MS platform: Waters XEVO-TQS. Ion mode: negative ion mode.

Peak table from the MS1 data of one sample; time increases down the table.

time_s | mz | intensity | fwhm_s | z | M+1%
525 | 295.321 | 3.8e6 | 26 | - | -
525 | 189.498 | 2.9e6 | 24 | - | -
525 | 132.710 | 2.6e6 | 47 | - | -
525 | 120.802 | 2.2e6 | 29 | - | -
525 | 121.186 | 2.1e6 | 40 | - | -
525 | 295.449 | 1.5e6 | 16 | - | -
525 | 340.965 | 1.5e6 | 16 | - | -
525 | 293.337 | 1.4e6 | 21 | - | -
525 | 372.781 | 1.4e6 | 18 | - | -
525 | 292.697 | 1.4e6 | 21 | - | -
528 | 110.878 | 5.9e6 | 29 | - | -
528 | 173.108 | 4.8e6 | 47 | - | -
528 | 133.287 | 3.1e6 | 26 | - | -
528 | 173.300 | 2.6e6 | 26 | - | -
528 | 232.647 | 2.5e6 | 18 | - | -
528 | 233.031 | 2.2e6 | 16 | - | -
528 | 121.250 | 1.9e6 | 24 | - | -
528 | 232.711 | 1.8e6 | 58 | - | -
528 | 232.519 | 1.7e6 | 37 | - | -
528 | 293.785 | 1.6e6 | 13 | - | -
528 | 120.674 | 1.4e6 | 24 | - | -
528 | 141.225 | 1.3e6 | 24 | - | -
531 | 164.593 | 4.8e6 | 29 | - | -
531 | 164.722 | 3.5e6 | 53 | - | -
531 | 121.058 | 2.4e6 | 29 | - | -
531 | 192.443 | 2.0e6 | 50 | - | -
531 | 295.385 | 1.6e6 | 18 | - | -
531 | 217.155 | 1.5e6 | 13 | - | -
531 | 174.837 | 1.4e6 | 32 | - | -
533 | 164.914 | 4.1e6 | 47 | - | -
533 | 164.786 | 3.8e6 | 47 | - | -
533 | 165.234 | 3.8e6 | 18 | - | -
533 | 195.004 | 3.2e6 | 34 | - | -
533 | 165.298 | 3.1e6 | 47 | - | -
533 | 164.658 | 2.9e6 | 37 | - | -
533 | 120.738 | 2.6e6 | 55 | - | -
533 | 145.131 | 1.7e6 | 16 | - | -
533 | 77.009 | 1.5e6 | 18 | - | -
533 | 253.261 | 1.1e6 | 18 | - | -
536 | 165.106 | 4.4e6 | 34 | - | -
